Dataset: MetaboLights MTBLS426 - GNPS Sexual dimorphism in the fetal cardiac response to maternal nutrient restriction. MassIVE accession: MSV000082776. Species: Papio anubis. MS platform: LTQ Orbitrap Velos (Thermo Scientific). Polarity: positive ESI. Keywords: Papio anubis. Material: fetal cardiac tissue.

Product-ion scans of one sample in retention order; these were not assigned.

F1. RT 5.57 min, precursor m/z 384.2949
ms2 = [(101.998,9),(119.144,9),(120.088,7),(140.051,7),(230.201,11),(247.294,9),(265.297,12),(271.262,7),(324.263,10),(342.225,8),(349.315,8),(352.147,11),(366.286,42),(367.378,100)]

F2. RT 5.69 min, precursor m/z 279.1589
ms2 = [(109.102,10),(120.080,33),(132.103,15),(149.023,38),(201.046,12),(279.155,100)]

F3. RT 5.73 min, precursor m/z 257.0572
ms2 = [(101.976,27),(159.080,100),(215.757,29),(233.897,29)]

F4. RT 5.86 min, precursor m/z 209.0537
ms2 = [(97.115,10),(121.080,12),(126.971,32),(135.010,11),(149.130,14),(151.072,8),(159.104,10),(163.065,9),(165.080,46),(167.116,34),(173.197,11),(177.098,17),(181.029,100),(191.127,66)]

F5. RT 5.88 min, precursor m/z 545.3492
ms2 = [(329.144,23),(339.119,19),(349.728,24),(425.295,47),(479.380,27),(488.040,100),(489.055,17),(507.593,35),(518.918,22),(527.187,58),(528.311,49),(533.838,24),(536.531,29),(537.358,19)]

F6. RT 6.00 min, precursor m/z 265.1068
ms2 = [(111.071,12),(119.087,32),(127.101,10),(129.056,47),(143.035,8),(163.114,12),(165.065,10),(177.182,15),(205.190,11),(206.118,25),(207.059,10),(223.148,27),(233.203,15),(247.181,100)]

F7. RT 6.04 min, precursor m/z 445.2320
ms2 = [(211.195,4),(308.276,4),(333.219,6),(343.094,5),(359.215,5),(385.410,8),(387.226,6),(400.054,4),(403.150,4),(413.335,14),(427.387,22),(428.259,9),(429.173,100),(437.005,17)]

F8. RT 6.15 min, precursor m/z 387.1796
ms2 = [(97.098,4),(104.955,100),(118.980,9),(126.916,14),(136.984,3),(144.980,4),(233.081,7),(245.056,4),(263.052,13),(265.040,9),(281.051,42),(369.154,9)]

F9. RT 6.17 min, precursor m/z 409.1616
ms2 = [(184.181,8),(193.136,7),(237.041,9),(293.257,9),(295.178,7),(308.277,8),(323.921,7),(325.666,7),(345.146,10),(349.336,19),(377.178,17),(391.307,100),(392.224,8),(403.683,8)]

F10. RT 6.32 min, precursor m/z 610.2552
ms2 = [(224.179,50),(251.892,14),(266.006,15),(293.864,15),(353.019,18),(355.145,100),(507.930,20),(510.070,25),(570.944,17),(575.775,50),(576.715,34),(578.476,18),(592.377,32),(593.367,15)]

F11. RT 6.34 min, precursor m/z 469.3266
ms2 = [(101.907,10),(168.040,100),(184.193,9),(302.263,11),(369.304,63),(391.198,18),(405.208,18),(409.209,20),(423.339,24),(427.331,14),(433.380,12),(437.296,14),(451.292,24),(452.415,21)]

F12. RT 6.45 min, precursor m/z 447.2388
ms2 = [(85.111,15),(141.065,54),(142.990,10),(234.228,11),(272.173,9),(289.091,100),(306.320,13),(311.215,23),(387.200,19),(404.818,35),(411.300,34),(415.287,24),(429.351,36),(431.138,56)]

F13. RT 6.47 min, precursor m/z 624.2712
ms2 = [(184.017,8),(238.126,100),(255.087,6),(352.241,13),(408.267,8),(417.431,9),(459.104,6),(490.012,9),(516.758,12),(581.180,7),(592.259,7),(605.529,8),(606.408,11),(607.479,14)]

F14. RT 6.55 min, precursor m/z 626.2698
ms2 = [(217.092,12),(240.053,100),(339.349,20),(452.902,17),(500.787,16),(547.393,22),(566.201,21),(567.451,26),(569.824,30),(594.420,13),(595.214,14),(608.310,35),(609.126,35),(617.594,23)]

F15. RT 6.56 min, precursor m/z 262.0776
ms2 = [(113.961,1),(178.021,20),(183.080,1),(196.031,1),(262.078,100)]

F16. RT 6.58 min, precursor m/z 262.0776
ms2 = [(132.993,16),(176.049,6),(178.007,100),(202.113,14),(204.204,19),(217.199,14),(219.169,14),(221.211,18),(226.235,6),(227.136,17),(230.165,16),(232.095,13),(244.158,39),(245.223,22)]

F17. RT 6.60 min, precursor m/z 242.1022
ms2 = [(153.948,7),(156.123,5),(187.231,4),(195.122,10),(196.151,4),(197.887,5),(200.842,4),(206.999,7),(210.064,11),(211.078,28),(222.113,20),(223.030,100),(224.132,71),(225.151,36)]

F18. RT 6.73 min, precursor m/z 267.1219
ms2 = [(69.055,4),(83.083,4),(91.084,3),(105.068,35),(111.043,8),(120.955,100),(123.031,3),(129.031,34),(131.024,4),(147.005,35),(211.102,3),(225.267,4),(231.210,4),(249.144,36)]

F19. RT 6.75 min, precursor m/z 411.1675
ms2 = [(89.053,12),(289.309,17),(297.206,22),(325.146,24),(327.174,41),(351.169,48),(352.371,19),(367.709,29),(369.133,14),(370.844,21),(376.282,16),(379.213,40),(393.330,100),(394.289,30)]

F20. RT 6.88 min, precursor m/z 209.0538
ms2 = [(91.040,3),(121.132,11),(127.059,13),(137.035,4),(146.860,8),(153.153,20),(159.101,8),(162.902,19),(167.028,18),(173.179,17),(177.224,40),(181.141,49),(191.093,100),(192.174,10)]

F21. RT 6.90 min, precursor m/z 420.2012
ms2 = [(163.023,17),(173.216,10),(220.140,100),(283.135,11),(313.043,10),(364.209,10),(375.264,9),(385.226,12),(388.116,13),(393.187,19),(401.789,17),(403.348,84),(412.394,11),(413.131,11)]

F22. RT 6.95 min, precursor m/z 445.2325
ms2 = [(197.118,4),(203.020,6),(241.260,9),(261.134,5),(297.349,8),(303.255,8),(309.127,5),(333.160,5),(357.115,6),(385.175,8),(387.191,5),(426.804,16),(427.465,22),(429.199,100)]

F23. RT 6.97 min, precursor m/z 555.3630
ms2 = [(216.081,12),(278.776,5),(298.166,72),(299.203,4),(341.252,25),(416.435,3),(423.346,100),(488.565,9),(494.905,5),(511.866,4),(517.626,14),(543.882,3),(544.488,3),(547.133,13)]

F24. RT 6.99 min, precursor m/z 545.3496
ms2 = [(371.016,36),(387.145,44),(425.336,80),(448.669,29),(463.498,30),(466.176,39),(482.104,29),(485.243,89),(492.009,28),(492.756,100),(509.279,31),(513.512,34),(527.489,44),(528.447,48)]

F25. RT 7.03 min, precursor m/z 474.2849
ms2 = [(213.061,10),(267.036,13),(281.215,9),(307.383,6),(325.265,7),(336.072,11),(387.291,100),(414.851,17),(416.360,7),(428.477,8),(439.343,18),(456.338,8),(457.380,45),(466.016,10)]

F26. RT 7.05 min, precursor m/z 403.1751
ms2 = [(265.237,46),(266.249,58),(271.188,33),(283.255,79),(285.273,32),(313.338,42),(343.087,89),(345.394,32),(349.354,38),(358.378,46),(359.040,48),(385.397,100),(386.292,46),(394.944,43)]

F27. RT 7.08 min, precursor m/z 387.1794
ms2 = [(97.031,4),(105.012,100),(109.037,2),(118.957,7),(126.936,16),(136.937,2),(144.963,4),(203.113,2),(233.008,6),(245.053,4),(263.063,15),(265.058,10),(281.073,45),(369.208,3)]

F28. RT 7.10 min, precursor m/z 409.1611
ms2 = [(177.075,17),(203.129,26),(217.164,23),(236.954,24),(289.107,19),(309.304,13),(320.201,14),(349.348,36),(363.392,42),(373.338,15),(377.346,15),(391.357,100),(392.323,28),(397.983,34)]

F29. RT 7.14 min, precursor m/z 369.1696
ms2 = [(105.011,100),(118.979,5),(173.039,3),(185.115,3),(233.221,5),(249.151,19),(263.231,7),(301.339,3),(309.291,3),(313.148,3),(323.341,4),(327.213,3),(351.151,12),(352.380,3)]

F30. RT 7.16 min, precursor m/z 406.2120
ms2 = [(115.127,13),(169.012,11),(235.151,12),(261.119,13),(297.061,10),(324.060,11),(325.190,13),(342.258,14),(371.179,10),(374.305,12),(388.267,36),(389.328,100),(397.322,13),(397.938,23)]

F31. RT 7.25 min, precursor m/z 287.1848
ms2 = [(85.093,17),(155.135,65),(157.147,12),(185.139,23),(187.229,11),(215.120,13),(217.003,16),(227.217,22),(244.227,13),(257.215,38),(259.250,14),(269.230,100),(270.235,20),(271.244,16)]

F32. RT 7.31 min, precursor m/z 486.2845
ms2 = [(267.208,6),(369.355,6),(385.943,7),(387.250,100),(409.063,5),(426.368,7),(454.667,5),(458.707,5),(463.295,4),(468.399,9),(469.417,14),(477.766,15),(478.392,6),(480.364,5)]

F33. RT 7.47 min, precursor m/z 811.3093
ms2 = [(184.052,78),(207.984,32),(396.362,31),(409.259,76),(425.340,59),(626.758,45),(657.838,32),(704.293,46),(712.827,33),(724.665,39),(746.113,80),(752.111,51),(752.795,54),(793.663,100)]

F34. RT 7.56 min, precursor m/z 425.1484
ms2 = [(223.177,36),(256.144,40),(305.142,32),(306.074,52),(325.302,31),(327.350,32),(337.115,24),(365.256,63),(367.289,25),(383.308,30),(393.098,39),(397.216,33),(402.278,28),(407.365,100)]

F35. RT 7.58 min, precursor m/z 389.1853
ms2 = [(104.995,56),(106.082,49),(249.153,18),(282.337,18),(283.238,29),(289.256,15),(305.837,33),(326.360,17),(329.029,24),(333.226,29),(345.406,16),(357.328,24),(371.126,100),(372.382,71)]

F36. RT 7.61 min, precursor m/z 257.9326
ms2 = [(108.128,31),(119.912,25),(135.926,34),(161.994,28),(182.206,30),(205.910,29),(226.179,71),(257.932,100)]

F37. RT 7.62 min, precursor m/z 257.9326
ms2 = [(67.058,6),(141.139,12),(171.178,5),(176.109,5),(177.174,27),(197.201,10),(198.039,6),(212.230,8),(213.217,16),(217.077,7),(226.144,100),(230.176,8),(240.240,72),(241.222,43)]

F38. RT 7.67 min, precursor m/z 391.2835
ms2 = [(71.091,9),(113.110,25),(148.920,100),(166.947,24),(260.176,2),(261.124,6),(279.169,77),(289.129,3),(312.233,6),(331.220,6),(346.277,4),(349.139,3),(359.410,4),(373.371,15)]

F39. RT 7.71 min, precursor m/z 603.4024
ms2 = [(353.260,3),(415.063,3),(459.368,3),(481.066,5),(503.039,12),(504.215,3),(517.455,8),(525.120,5),(526.881,7),(532.267,27),(543.898,2),(545.458,100),(585.611,6),(586.521,9)]

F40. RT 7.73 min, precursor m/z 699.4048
ms2 = [(202.039,48),(216.126,27),(284.263,20),(298.289,23),(402.276,14),(416.336,38),(485.399,100),(581.547,52),(591.422,23),(599.568,78),(600.630,9),(626.752,10),(634.940,24),(681.471,8)]

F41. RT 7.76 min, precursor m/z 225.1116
ms2 = [(83.003,11),(95.100,7),(106.950,8),(123.104,7),(151.093,97),(165.124,11),(167.116,8),(171.186,9),(179.095,20),(193.138,9),(197.191,8),(207.121,100),(209.131,9),(210.995,12)]

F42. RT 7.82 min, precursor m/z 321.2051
ms2 = [(149.010,3),(195.013,5),(202.214,4),(219.100,5),(231.153,5),(249.900,4),(251.111,12),(257.101,3),(261.133,7),(263.180,10),(275.190,7),(285.270,14),(303.176,100),(304.308,4)]

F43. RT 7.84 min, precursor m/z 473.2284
ms2 = [(263.125,14),(313.152,12),(329.125,12),(413.233,15),(414.095,20),(415.279,69),(417.278,16),(424.264,41),(429.668,100),(437.499,16),(444.365,24),(455.223,97),(456.311,45),(464.735,20)]

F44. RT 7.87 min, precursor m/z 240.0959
ms2 = [(126.108,8),(150.046,8),(166.122,8),(179.124,22),(180.191,47),(181.148,48),(195.111,19),(196.018,7),(199.001,21),(208.144,21),(211.110,9),(212.119,32),(221.171,23),(222.170,100)]

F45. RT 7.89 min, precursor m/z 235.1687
ms2 = [(81.084,7),(103.087,10),(109.063,9),(118.129,22),(123.107,7),(128.983,7),(135.925,9),(157.085,7),(158.964,8),(163.008,9),(175.161,21),(176.114,8),(207.056,15),(217.219,100)]

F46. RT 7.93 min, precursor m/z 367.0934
ms2 = [(109.070,7),(123.021,12),(149.055,8),(155.174,12),(267.276,15),(289.295,6),(293.173,6),(309.110,100),(323.263,8),(340.159,42),(349.291,88),(350.205,16),(362.090,6),(367.090,6)]

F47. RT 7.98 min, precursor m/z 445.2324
ms2 = [(281.165,3),(327.320,3),(336.274,3),(341.229,3),(369.320,5),(371.304,5),(384.424,2),(386.009,7),(409.252,6),(413.377,5),(427.288,14),(428.386,7),(429.185,100),(437.156,20)]

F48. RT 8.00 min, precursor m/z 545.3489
ms2 = [(308.265,15),(329.811,16),(436.814,18),(459.369,23),(472.491,30),(473.345,23),(473.965,28),(480.882,100),(481.544,62),(502.839,42),(528.405,26),(533.569,19),(534.560,26),(536.903,15)]

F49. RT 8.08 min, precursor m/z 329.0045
ms2 = [(175.052,13),(177.093,6),(183.090,5),(197.133,4),(227.130,7),(237.268,5),(250.988,55),(252.111,5),(252.968,100),(269.213,9),(285.332,3),(287.019,4),(297.142,29),(311.349,7)]

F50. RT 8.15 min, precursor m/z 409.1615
ms2 = [(168.049,10),(193.186,6),(195.206,8),(205.988,8),(249.311,13),(309.213,12),(335.279,11),(350.101,9),(353.111,23),(365.002,20),(377.340,26),(391.266,100),(392.204,12),(400.461,14)]

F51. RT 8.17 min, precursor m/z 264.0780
ms2 = [(181.034,2),(189.046,17),(207.057,7),(222.976,9),(251.116,3),(261.838,2),(264.078,100)]

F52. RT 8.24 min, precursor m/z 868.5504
ms2 = [(284.117,13),(302.370,10),(385.359,11),(467.448,25),(485.421,9),(567.456,38),(585.508,8),(668.737,18),(683.733,19),(750.708,100),(767.599,7),(768.705,58),(770.526,8),(850.674,18)]

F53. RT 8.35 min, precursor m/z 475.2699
ms2 = [(335.300,44),(339.392,37),(355.787,43),(363.361,24),(376.171,71),(415.142,33),(416.729,46),(419.375,64),(425.276,27),(430.328,43),(453.965,28),(457.328,74),(457.997,100),(459.408,39)]

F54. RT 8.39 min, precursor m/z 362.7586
ms2 = [(102.137,14),(179.202,29),(193.137,45),(212.120,18),(214.136,11),(259.146,11),(265.192,11),(303.142,78),(304.061,25),(312.936,100),(318.344,11),(331.200,15),(345.249,62),(346.238,14)]

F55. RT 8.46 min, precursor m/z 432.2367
ms2 = [(218.183,8),(267.163,12),(290.961,9),(319.136,14),(320.937,19),(323.005,9),(335.245,13),(341.319,9),(369.274,8),(376.300,16),(387.254,94),(400.445,7),(414.429,23),(415.389,100)]

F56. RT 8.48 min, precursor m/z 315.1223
ms2 = [(117.104,17),(186.984,43),(193.117,46),(231.204,33),(235.113,19),(251.245,16),(255.093,46),(262.231,14),(273.142,22),(279.213,32),(283.115,36),(286.134,14),(297.322,100),(298.135,41)]

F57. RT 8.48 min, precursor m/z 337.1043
ms2 = [(95.951,2),(100.064,2),(203.094,2),(247.074,2),(337.104,100)]

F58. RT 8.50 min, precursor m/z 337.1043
ms2 = [(124.045,9),(166.060,12),(169.072,22),(187.198,12),(233.019,12),(253.212,9),(265.212,17),(277.230,27),(291.341,10),(293.944,16),(295.097,10),(305.173,9),(319.210,100),(320.300,39)]

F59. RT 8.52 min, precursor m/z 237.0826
ms2 = [(109.111,5),(133.082,5),(149.027,9),(153.087,11),(167.201,12),(189.186,5),(191.226,9),(194.040,12),(195.121,85),(201.227,17),(205.205,8),(218.221,6),(219.279,100),(220.257,15)]

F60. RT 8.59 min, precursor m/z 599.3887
ms2 = [(159.052,5),(184.178,7),(202.125,4),(216.056,66),(298.212,100),(302.180,30),(385.338,91),(416.281,52),(424.411,5),(467.417,70),(538.538,6),(540.019,3),(581.428,4),(590.992,6)]
